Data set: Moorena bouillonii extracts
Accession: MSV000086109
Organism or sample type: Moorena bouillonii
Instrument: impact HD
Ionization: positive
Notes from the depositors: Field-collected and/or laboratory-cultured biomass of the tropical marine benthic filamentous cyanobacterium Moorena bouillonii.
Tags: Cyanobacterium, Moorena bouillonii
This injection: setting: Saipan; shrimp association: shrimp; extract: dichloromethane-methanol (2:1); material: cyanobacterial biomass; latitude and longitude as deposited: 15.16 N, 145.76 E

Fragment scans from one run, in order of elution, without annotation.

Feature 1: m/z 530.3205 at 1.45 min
121.0382 ... 24; 150.0684 ... 20; 156.0790 ... 45; 164.0853 ... 473; 165.0893 ... 78
190.0668 ... 35; 224.1490 ... 35; 248.1137 ... 999; 249.1161 ... 160; 276.1102 ... 442
277.1127 ... 70; 403.2162 ... 190; 404.2171 ... 35; 530.3214 ... 34

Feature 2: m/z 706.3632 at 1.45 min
273.0892 ... 6; 358.1474 ... 6; 431.2403 ... 21; 500.2679 ... 12; 501.2784 ... 5
607.1443 ... 7; 609.1378 ... 6; 622.3415 ... 127; 623.3394 ... 39; 624.3448 ... 16
706.3633 ... 999

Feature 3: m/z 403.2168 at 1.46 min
109.0715 ... 22; 115.9338 ... 38; 117.9305 ... 20; 121.0403 ... 38; 149.0591 ... 38
161.1103 ... 22; 162.0709 ... 30; 164.0853 ... 999; 165.0889 ... 78; 190.0654 ... 57
248.1138 ... 451; 249.1175 ... 86; 253.0369 ... 21; 269.9247 ... 23; 276.1099 ... 92
291.1504 ... 78; 307.1253 ... 106; 308.1275 ... 21; 309.1636 ... 156; 310.1665 ... 44
325.1365 ... 121; 326.1337 ... 30; 327.1739 ... 66

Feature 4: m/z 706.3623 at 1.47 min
277.1385 ... 8; 358.1462 ... 11; 400.2006 ... 5; 431.2397 ... 23; 432.2471 ... 7
458.2100 ... 6; 500.2547 ... 10; 542.2416 ... 7; 622.3403 ... 118; 623.3412 ... 46
624.3383 ... 21; 625.3423 ... 5; 644.0126 ... 9; 703.1569 ... 6; 706.3625 ... 999

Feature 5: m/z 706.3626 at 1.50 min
133.0784 ... 5; 273.0900 ... 6; 277.1385 ... 6; 293.1151 ... 6; 298.0953 ... 6
313.1634 ... 5; 315.1800 ... 5; 327.1730 ... 6; 329.1312 ... 6; 400.1950 ... 6
431.2436 ... 30; 432.2432 ... 5; 500.2664 ... 11; 501.2691 ... 10; 542.2363 ... 9
622.0286 ... 6; 622.3408 ... 140; 623.3439 ... 52; 624.3344 ... 14; 644.0084 ... 7
667.1970 ... 8; 706.3624 ... 999

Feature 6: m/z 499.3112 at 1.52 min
343.1863 ... 5; 345.2056 ... 169; 346.2087 ... 35; 347.2097 ... 7; 359.1902 ... 6
361.2018 ... 113; 362.2040 ... 22; 497.2935 ... 43; 499.3109 ... 999

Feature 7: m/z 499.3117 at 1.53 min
343.1903 ... 6; 344.1958 ... 6; 345.2058 ... 200; 346.2097 ... 35; 347.2056 ... 7
359.1832 ... 6; 361.2017 ... 160; 362.2037 ... 40; 497.2946 ... 38; 499.3110 ... 999

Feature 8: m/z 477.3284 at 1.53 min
109.0736 ... 61; 127.0855 ... 73; 136.0511 ... 473; 137.0552 ... 39; 153.0790 ... 125
168.0806 ... 999; 169.0837 ... 91; 185.1087 ... 691; 186.1116 ... 81; 291.1957 ... 22
323.2227 ... 445; 324.2253 ... 113; 339.2181 ... 334; 340.2209 ... 79; 343.1915 ... 208
344.1935 ... 62

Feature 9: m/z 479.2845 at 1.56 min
109.0740 ... 10; 127.0859 ... 9; 136.0512 ... 86; 137.0544 ... 7; 153.0795 ... 24
168.0808 ... 164; 169.0841 ... 20; 185.1090 ... 121; 186.1126 ... 16; 323.2225 ... 80
324.2276 ... 17; 339.2185 ... 48; 340.2227 ... 11; 343.1909 ... 230; 344.1945 ... 48
477.2689 ... 10; 479.2842 ... 999

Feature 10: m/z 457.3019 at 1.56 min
95.0558 ... 21; 109.0730 ... 24; 136.0512 ... 487; 137.0547 ... 45; 153.0795 ... 135
168.0808 ... 999; 169.0839 ... 107; 185.1089 ... 563; 186.1125 ... 64; 289.1791 ... 25
321.2071 ... 556; 322.2104 ... 129; 323.2123 ... 21

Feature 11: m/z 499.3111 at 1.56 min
343.1890 ... 8; 344.1949 ... 7; 345.2063 ... 184; 346.2073 ... 34; 347.2113 ... 6
361.2018 ... 142; 362.2030 ... 28; 363.2056 ... 6; 497.2946 ... 36; 499.3110 ... 999

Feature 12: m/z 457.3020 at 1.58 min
95.0557 ... 22; 109.0731 ... 30; 136.0511 ... 502; 137.0548 ... 48; 153.0795 ... 126
168.0808 ... 999; 169.0840 ... 113; 185.1089 ... 535; 186.1121 ... 65; 289.1784 ... 26
321.2069 ... 551; 322.2103 ... 126

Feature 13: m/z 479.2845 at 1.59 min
136.0513 ... 22; 153.0797 ... 7; 168.0806 ... 41; 185.1088 ... 30; 323.2229 ... 22
339.2190 ... 15; 343.1903 ... 222; 344.1936 ... 52; 345.1962 ... 5; 477.2710 ... 12
479.2845 ... 999

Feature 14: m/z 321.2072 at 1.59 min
67.0201 ... 29; 81.0381 ... 27; 95.0553 ... 27; 108.0160 ... 23; 108.0526 ... 66
109.0724 ... 24; 136.0510 ... 729; 137.0544 ... 70; 150.0688 ... 21; 153.0793 ... 65
168.0806 ... 999; 169.0844 ... 91; 185.1087 ... 165; 186.1125 ... 20; 321.2068 ... 28

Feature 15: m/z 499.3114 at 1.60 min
168.0812 ... 7; 321.2065 ... 7; 343.1875 ... 8; 344.1974 ... 6; 345.2060 ... 151
346.2108 ... 31; 347.2150 ... 7; 361.2007 ... 149; 362.2032 ... 31; 363.2082 ... 6
496.2852 ... 6; 497.2934 ... 24; 499.3111 ... 999

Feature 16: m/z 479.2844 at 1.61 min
136.0510 ... 14; 168.0808 ... 27; 185.1087 ... 20; 323.2225 ... 12; 339.2176 ... 8
343.1903 ... 236; 344.1930 ... 51; 345.1963 ... 6; 377.1676 ... 6; 476.2765 ... 9
476.7776 ... 11; 477.2704 ... 17; 479.2841 ... 999

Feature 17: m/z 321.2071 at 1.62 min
67.0201 ... 23; 81.0380 ... 29; 93.0398 ... 24; 95.0560 ... 26; 108.0529 ... 67
109.0730 ... 27; 136.0511 ... 776; 137.0553 ... 83; 150.0680 ... 20; 153.0795 ... 82
168.0808 ... 999; 169.0839 ... 103; 185.1088 ... 171; 321.2075 ... 20

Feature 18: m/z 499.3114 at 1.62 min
105.0425 ... 6; 168.0813 ... 19; 321.2061 ... 8; 343.1921 ... 17; 344.1967 ... 7
345.2052 ... 154; 346.2085 ... 34; 361.2013 ... 129; 362.2037 ... 35; 363.2043 ... 7
496.2784 ... 7; 497.2966 ... 33; 499.3106 ... 999

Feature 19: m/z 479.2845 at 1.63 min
136.0511 ... 8; 168.0805 ... 16; 185.1090 ... 11; 257.1206 ... 6; 323.2234 ... 8
341.1750 ... 7; 343.1906 ... 236; 344.1937 ... 49; 345.1958 ... 5; 377.1683 ... 7
476.2745 ... 11; 476.7777 ... 11; 477.2707 ... 25; 479.2845 ... 999

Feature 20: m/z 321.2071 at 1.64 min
67.0204 ... 21; 81.0373 ... 31; 93.0395 ... 23; 95.0562 ... 28; 108.0527 ... 71
109.0729 ... 24; 136.0511 ... 792; 137.0548 ... 78; 153.0796 ... 68; 168.0807 ... 999
169.0839 ... 88; 185.1088 ... 154; 321.2067 ... 26

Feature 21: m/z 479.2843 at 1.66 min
168.0808 ... 6; 257.1216 ... 5; 341.1733 ... 6; 343.1900 ... 233; 344.1931 ... 49
345.1956 ... 6; 377.1672 ... 6; 476.2749 ... 11; 476.7774 ... 10; 477.2694 ... 23
479.2838 ... 999

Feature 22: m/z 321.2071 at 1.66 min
81.0377 ... 24; 93.0396 ... 25; 95.0555 ... 32; 108.0524 ... 66; 109.0734 ... 25
136.0510 ... 757; 137.0554 ... 81; 150.0680 ... 21; 153.0795 ... 77; 168.0806 ... 999
169.0841 ... 87; 185.1082 ... 163; 321.2069 ... 20

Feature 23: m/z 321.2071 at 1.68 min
67.0198 ... 22; 81.0379 ... 25; 93.0394 ... 24; 95.0556 ... 31; 108.0158 ... 25
108.0527 ... 70; 109.0727 ... 25; 136.0510 ... 808; 137.0551 ... 74; 150.0685 ... 24
153.0794 ... 76; 168.0806 ... 999; 169.0841 ... 88; 185.1087 ... 151; 321.2067 ... 21

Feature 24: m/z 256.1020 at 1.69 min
67.0201 ... 190; 81.0387 ... 227; 91.0234 ... 107; 109.0748 ... 171; 119.0596 ... 107
134.0376 ... 140; 136.0514 ... 999; 157.9674 ... 231; 166.0652 ... 277; 167.9541 ... 164
171.0970 ... 128; 179.9887 ... 113; 183.9493 ... 205; 185.9659 ... 266; 195.9921 ... 104
201.9614 ... 136; 204.9877 ... 122; 207.0043 ... 159; 207.9893 ... 200; 209.9675 ... 116
210.0023 ... 117; 221.9705 ... 114; 222.0023 ... 195; 222.9992 ... 196; 223.9825 ... 307
225.0141 ... 192; 225.9963 ... 209; 226.0408 ... 102; 235.0008 ... 206; 239.0322 ... 369
239.9802 ... 209; 240.0181 ... 492; 241.9970 ... 114; 242.0331 ... 110; 249.0217 ... 165
253.0116 ... 236

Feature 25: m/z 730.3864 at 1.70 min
99.0140 ... 32; 100.0835 ... 27; 121.0386 ... 50; 149.0362 ... 34; 156.0430 ... 287
156.0784 ... 58; 164.0867 ... 69; 182.0990 ... 25; 189.0721 ... 99; 190.0700 ... 58
203.0888 ... 24; 206.0996 ... 23; 216.0872 ... 26; 224.1474 ... 39; 234.0959 ... 96
248.1130 ... 32; 276.1093 ... 24; 278.1247 ... 26; 282.1528 ... 24; 288.1470 ... 181
289.1540 ... 88; 294.1222 ... 322; 295.1242 ... 72; 306.1206 ... 24; 322.1187 ... 999
323.1218 ... 203; 324.1214 ... 30; 336.1391 ... 34; 449.2230 ... 806; 450.2264 ... 185
451.2284 ... 39; 476.2754 ... 24; 479.2841 ... 22; 576.3282 ... 370; 577.3289 ... 149
578.3370 ... 22

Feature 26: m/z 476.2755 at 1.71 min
136.0509 ... 61; 153.0785 ... 22; 168.0804 ... 140; 185.1088 ... 123; 257.1223 ... 36
321.2068 ... 303; 322.2105 ... 63; 341.1729 ... 56; 343.1903 ... 999; 344.1936 ... 126
377.1661 ... 37; 408.2287 ... 52; 408.7309 ... 21; 476.2751 ... 240

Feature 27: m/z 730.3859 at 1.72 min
99.0152 ... 48; 121.0386 ... 76; 128.0458 ... 34; 149.0363 ... 27; 156.0431 ... 382
156.0801 ... 76; 157.0467 ... 28; 161.0370 ... 22; 164.0857 ... 94; 177.0704 ... 26
189.0721 ... 109; 190.0697 ... 53; 203.0867 ... 43; 224.1484 ... 55; 234.0983 ... 75
246.0982 ... 29; 248.1120 ... 23; 255.1900 ... 24; 278.1250 ... 37; 282.1525 ... 35
288.1478 ... 136; 289.1552 ... 107; 294.1216 ... 291; 295.1243 ... 38; 306.1218 ... 30
308.1406 ... 30; 322.1183 ... 999; 323.1221 ... 191; 324.1207 ... 32; 324.2195 ... 23
449.2231 ... 898; 450.2270 ... 215; 451.2277 ... 26; 576.3282 ... 448; 577.3303 ... 167
578.3306 ... 38

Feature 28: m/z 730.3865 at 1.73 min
99.0145 ... 54; 100.0828 ... 41; 121.0390 ... 84; 128.0449 ... 31; 128.0813 ... 36
156.0435 ... 386; 156.0790 ... 58; 157.0461 ... 45; 164.0856 ... 70; 182.0977 ... 24
189.0725 ... 95; 190.0697 ... 80; 203.0892 ... 22; 224.1489 ... 58; 234.0988 ... 54
248.1149 ... 30; 249.1203 ... 23; 276.1122 ... 32; 277.1183 ... 24; 278.1272 ... 34
288.1467 ... 131; 289.1535 ... 108; 290.1588 ... 25; 294.1218 ... 230; 295.1263 ... 55
306.1241 ... 38; 308.1385 ... 33; 322.1184 ... 999; 323.1221 ... 188; 324.1263 ... 36
336.1337 ... 44; 449.2234 ... 673; 450.2250 ... 205; 451.2215 ... 29; 576.3269 ... 311
577.3285 ... 110

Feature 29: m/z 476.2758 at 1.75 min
136.0515 ... 79; 168.0803 ... 156; 185.1089 ... 139; 321.2072 ... 280; 322.2097 ... 67
323.2227 ... 42; 341.1758 ... 82; 342.1795 ... 20; 343.1904 ... 999; 344.1937 ... 131
476.2751 ... 55

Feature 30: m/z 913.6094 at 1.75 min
136.0517 ... 44; 168.0806 ... 114; 185.1078 ... 39; 303.1964 ... 49; 319.1909 ... 47
321.2069 ... 999; 322.2088 ... 199; 323.2104 ... 38; 343.1704 ... 22; 453.2681 ... 47
454.2714 ... 38; 457.2981 ... 77; 477.2727 ... 70; 478.2682 ... 22; 479.2847 ... 459
480.2865 ... 138; 481.2899 ... 27
